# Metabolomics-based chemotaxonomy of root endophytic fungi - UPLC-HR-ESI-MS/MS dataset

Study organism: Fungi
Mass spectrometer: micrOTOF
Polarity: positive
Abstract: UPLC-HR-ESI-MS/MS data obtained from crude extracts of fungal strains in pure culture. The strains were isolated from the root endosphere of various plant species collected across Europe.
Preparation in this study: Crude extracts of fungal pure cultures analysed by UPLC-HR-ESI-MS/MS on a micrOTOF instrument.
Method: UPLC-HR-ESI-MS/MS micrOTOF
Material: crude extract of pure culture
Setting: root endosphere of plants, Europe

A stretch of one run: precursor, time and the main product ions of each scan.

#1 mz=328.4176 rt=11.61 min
mz	99.074	99.080	99.087	99.093	102.125	128.113	155.885	183.107	186.214	221.236	287.242	312.892	326.358
norm. int.	40	80	72	28	68	50	40	36	42	58	88	56	100

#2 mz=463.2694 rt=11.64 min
mz	107.081	107.087	109.068	123.103	149.125	149.132	175.135	175.143	272.245	356.199	411.664	411.690	411.742	411.767
norm. int.	47	46	37	33	36	35	56	52	41	35	63	100	33	41

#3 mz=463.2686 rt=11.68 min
mz	109.101	110.105	174.958	188.134	217.117	241.104	315.222	316.226	355.216	411.664	411.690	411.742	411.767	463.262
norm. int.	19	13	24	15	13	15	23	15	30	33	33	17	25	100

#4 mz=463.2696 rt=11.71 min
mz	95.082	95.088	95.094	102.125	147.061	147.069	184.985	216.089	355.181	355.193	355.205	411.664	411.690	411.767
norm. int.	29	48	38	33	40	38	32	30	30	35	32	100	73	53

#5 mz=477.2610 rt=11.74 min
mz	109.095	136.032	169.020	171.016	181.016	191.090	195.035	213.019	301.174	395.184	411.664	411.690	411.767	413.212
norm. int.	50	31	46	38	56	97	38	100	40	31	68	90	55	31

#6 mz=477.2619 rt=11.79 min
mz	102.067	118.116	136.113	156.981	182.009	183.107	189.977	202.999	217.155	400.352	411.664	411.690	411.767	473.378
norm. int.	52	52	48	38	36	36	39	44	43	36	95	100	95	48

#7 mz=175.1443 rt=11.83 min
mz	95.069	95.076	95.082	95.088	104.060	105.066	107.081	117.069	118.075	119.084	149.948
norm. int.	11	21	22	11	16	100	19	14	37	19	13

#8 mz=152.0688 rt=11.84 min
mz	98.985	98.992	98.998
norm. int.	50	100	75

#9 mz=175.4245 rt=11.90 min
mz	104.053	105.073	117.069	120.084
norm. int.	76	92	100	78

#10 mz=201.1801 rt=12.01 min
mz	154.043	154.051	154.059
norm. int.	89	100	58

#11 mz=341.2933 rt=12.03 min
mz	95.082	95.088	97.086	97.093	97.099	97.105	97.111	109.095	109.101	109.108	110.098	110.105	124.070	156.012
norm. int.	52	43	32	86	100	59	26	50	59	34	38	35	26	31

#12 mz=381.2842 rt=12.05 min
mz	95.082	97.093	97.099	97.105	97.111	111.107	111.114	185.003	193.150	214.003	214.012	214.022	229.194	342.289
norm. int.	23	62	100	78	28	29	23	27	27	49	54	25	27	25

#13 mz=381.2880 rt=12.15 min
mz	95.069	95.076	95.082	95.088	95.094	95.100	95.107	109.088	109.095	109.101	109.108	112.113	112.120	252.184
norm. int.	38	77	100	77	43	32	29	33	47	42	28	31	26	27

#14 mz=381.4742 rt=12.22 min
mz	95.076	95.082	95.088	95.094	96.082	96.088	99.093	109.101	109.108	109.114	124.112	200.995	342.301	342.313
norm. int.	61	100	85	36	47	42	30	44	50	32	30	33	32	31

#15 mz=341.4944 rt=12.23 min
mz	95.076	95.082	95.088	102.087	102.093	102.119	102.125	107.081	107.087	135.100	135.107	135.115	167.060	261.076
norm. int.	63	100	80	49	49	42	58	41	54	47	76	51	46	41

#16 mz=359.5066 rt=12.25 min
mz	95.069	95.076	95.082	95.088	95.094	95.100	97.093	97.099	107.081	107.087	109.095	109.101	109.108	270.226
norm. int.	17	58	100	98	51	19	17	18	19	20	39	49	29	16

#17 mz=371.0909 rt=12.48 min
mz	95.076	95.082	95.088	102.125	107.087	119.084	121.096	149.117	157.092	170.045	170.070	175.143	223.129	266.989
norm. int.	32	33	18	25	22	33	37	18	23	42	33	100	21	32

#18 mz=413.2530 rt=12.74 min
mz	135.137	149.024	150.033	156.989	158.976	159.008	169.078	173.090	199.136	241.034	298.985	411.316	411.664	411.690
norm. int.	19	47	23	25	65	21	27	35	24	41	29	26	100	69

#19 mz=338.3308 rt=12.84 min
mz	95.076	95.082	95.088	95.094	97.055	97.061	97.086	97.093	97.099	97.105	121.096	121.103	121.110	149.132
norm. int.	47	70	64	36	38	43	48	100	97	52	57	68	50	37

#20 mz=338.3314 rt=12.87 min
mz	95.076	95.082	97.061	97.093	97.099	102.119	102.125	111.114	111.120	121.089	121.096	121.103	187.064	187.073
norm. int.	72	95	77	86	85	82	85	68	76	64	100	74	88	84

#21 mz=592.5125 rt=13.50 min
mz	102.112	111.073	111.114	228.137	280.246	296.279	324.353	377.323	411.664	411.690	411.741	411.767	426.249	481.300
norm. int.	24	27	23	20	20	23	19	19	100	85	21	42	25	19

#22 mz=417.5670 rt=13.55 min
mz	111.040	117.076	149.016	158.105	159.104	197.124	242.021	378.311	378.410	379.312	411.664	411.690	411.741	411.767
norm. int.	35	44	32	35	30	38	29	64	24	25	100	71	29	52

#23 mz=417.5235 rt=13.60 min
mz	107.087	149.024	159.072	195.043	273.147	279.247	378.323	379.300	411.664	411.690	411.741	411.767
norm. int.	28	33	45	21	32	39	50	70	100	63	26	53

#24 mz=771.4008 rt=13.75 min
mz	114.092	114.099	280.246	280.257	375.278	383.231	411.664	411.690	411.767	507.379	507.393	649.855	649.888	649.985
norm. int.	38	38	39	42	38	38	81	100	62	44	38	67	76	57

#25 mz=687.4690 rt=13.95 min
mz	123.117	227.112	405.208	411.664	411.690	411.767	500.308	515.321	515.350	516.345	618.494	649.855	649.985	687.476
norm. int.	20	19	42	32	28	50	20	19	18	37	27	22	30	100
